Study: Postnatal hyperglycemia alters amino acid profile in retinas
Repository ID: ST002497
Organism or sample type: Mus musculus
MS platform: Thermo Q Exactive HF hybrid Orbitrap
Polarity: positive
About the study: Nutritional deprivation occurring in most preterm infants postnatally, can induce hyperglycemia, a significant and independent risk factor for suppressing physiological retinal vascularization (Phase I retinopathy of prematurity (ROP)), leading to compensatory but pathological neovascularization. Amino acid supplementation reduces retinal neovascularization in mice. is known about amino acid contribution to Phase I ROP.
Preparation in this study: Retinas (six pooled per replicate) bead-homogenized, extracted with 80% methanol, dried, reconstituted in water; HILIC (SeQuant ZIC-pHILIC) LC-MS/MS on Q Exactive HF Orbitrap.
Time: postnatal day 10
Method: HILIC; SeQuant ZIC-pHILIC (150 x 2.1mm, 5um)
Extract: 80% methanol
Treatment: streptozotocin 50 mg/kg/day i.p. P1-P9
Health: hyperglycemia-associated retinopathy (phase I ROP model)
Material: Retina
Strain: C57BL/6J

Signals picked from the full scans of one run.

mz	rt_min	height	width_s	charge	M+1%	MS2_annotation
83.0610	12.10	2.5e6	134	1	5
238.0446	12.10	5.2e5	15	-	-
106.0502	12.12	2.4e7	14	1	3
110.0573	12.12	1.2e6	13	-	-
276.1184	12.20	3.1e7	14	1	10	C10H18N3O6+
192.0322	12.20	5.8e6	18	1	6
245.1128	12.20	1.3e6	14	1	9
325.0426	12.20	1.1e6	13	1	10
625.1154	12.20	5.9e5	16	1	17
146.0269	12.22	6.2e5	18	1	5
184.1192	12.22	6.0e5	16	-	-
176.1027	12.24	4.6e7	16	1	7
159.0762	12.24	1.4e7	16	1	5
212.0427	12.24	1.1e7	14	1	3
489.1143	12.24	2.8e6	15	1	14	Citicoline, C14H27N4O11P2 [M]+
245.0605	12.24	1.2e6	14	1	2
608.0889	12.24	1.2e6	15	1	18
205.0816	12.26	6.1e6	15	1	6	Glutamylglycine, C7H12N2O5 [M+H]+
113.0712	12.26	1.1e6	15	1	5	C5H9N2O+
116.0709	12.26	5.9e5	45	-	-
399.1440	12.39	5.5e6	17	1	13
176.0667	12.43	1.1e6	12	1	3
349.0539	12.46	6.9e5	14	1	11
191.0660	12.46	6.7e5	12	1	5
157.0800	12.46	5.7e5	24	-	-
231.0973	12.48	2.6e6	14	1	8	C9H15N2O5+
235.0921	12.60	1.6e6	12	1	7
164.0081	12.60	1.2e6	19	-	-
277.1388	12.64	8.1e5	11	1	9
241.0485	12.64	5.3e5	14	1	6
172.0715	12.66	8.5e5	16	1	4
175.0823	12.69	5.0e6	15	1	4
424.0641	12.69	1.2e6	12	1	5
277.0960	12.71	9.2e6	15	1	8
283.0448	12.71	5.8e6	12	1	3
281.1031	12.71	9.5e5	15	1	6
142.0262	12.73	3.3e7	15	1	0
143.0296	12.75	7.6e5	15	-	-
262.1029	12.77	5.6e5	12	1	8
278.1243	12.77	5.2e5	36	1	11
324.0587	12.79	1.3e6	13	1	8
144.9820	12.89	1.6e6	78	1	3
437.1335	13.00	1.4e6	14	1	13
447.0673	13.22	9.7e5	12	1	9
584.0886	13.41	1.4e6	13	1	14	C15H28N3O17P2+
422.0354	13.41	8.9e5	13	1	8	C9H18N3O12P2+
405.0089	13.41	6.4e5	13	1	9
308.0906	13.43	1.6e6	69	-	-
198.0969	13.43	1.0e6	15	1	4
268.1022	13.43	8.9e5	13	1	7	C9H18NO8+
171.1126	13.43	5.7e5	75	1	6
176.0374	13.46	8.9e5	11	1	4
274.0139	13.46	6.6e5	11	1	5
223.0743	13.48	1.9e6	14	1	6
203.0522	13.48	1.8e6	19	1	5
405.1611	13.59	6.8e5	11	1	14
364.0644	13.62	7.2e6	15	1	10
152.0566	13.62	7.7e5	13	1	4
386.0465	13.62	6.7e5	13	1	9
291.1293	13.66	2.3e6	12	1	9	C10H18N4O6 [M+H]+
305.0974	13.83	2.0e7	13	1	12
350.1551	13.83	6.6e6	14	1	13
327.0793	13.83	3.9e6	17	1	11
631.1702	13.83	2.2e6	11	1	20	C22H32N4NaO16+
148.0602	13.85	2.9e6	14	1	4	C5H10NO4+
581.1935	13.85	7.3e5	10	1	22
277.1025	13.87	1.8e7	14	1	11	.gamma.-Glutamyl-L-glutamic Acid, C10H16N2O7 [M+H]+
427.0947	13.92	2.0e6	14	1	13
104.0882	14.14	5.3e5	4	-	-
104.1263	14.16	7.2e5	8	-	-
709.9348	14.16	5.2e5	35	-	-
74.0970	14.21	5.8e6	25	1	4
710.0779	14.24	5.1e5	35	-	-
242.6414	14.40	2.4e6	20	2	21
104.0879	14.42	4.3e6	12	1	4
104.1071	14.47	4.0e8	24	1	0
105.1104	14.47	2.3e7	24	1	0
262.1392	14.50	5.3e5	12	1	9
613.1588	14.52	8.9e6	13	1	19
307.0826	14.52	4.2e6	15	2	23
635.1410	14.52	8.0e5	14	1	25
104.0884	14.55	3.7e6	8	1	7
104.1266	14.55	3.4e6	21	1	6
263.0868	14.55	5.2e5	14	-	-
104.1265	14.64	3.0e6	6	-	-
104.0880	14.68	2.3e6	8	-	-
126.1025	14.68	2.2e6	31	-	-	C6H12N3+
104.1269	14.73	1.2e6	4	-	-
444.0312	14.75	1.3e6	17	1	10	Guanosine diphosphate, C10H15N5O11P2 [M+H]+
104.0880	14.77	7.0e5	9	-	-
131.1178	14.90	8.0e5	22	1	5
205.1544	15.03	5.8e5	19	1	7
215.0158	15.10	3.4e6	19	1	6
104.0710	15.39	6.4e5	250	-	-
156.0766	15.51	1.5e6	95	1	5	histidine, C6H9N3O2 [M+H]+
175.1439	16.01	4.9e6	19	1	9
203.1500	16.17	8.1e6	22	1	8
128.9536	16.66	7.0e5	79	-	-
86.0970	16.73	6.9e5	35	1	5
298.1870	16.75	6.9e5	18	1	12
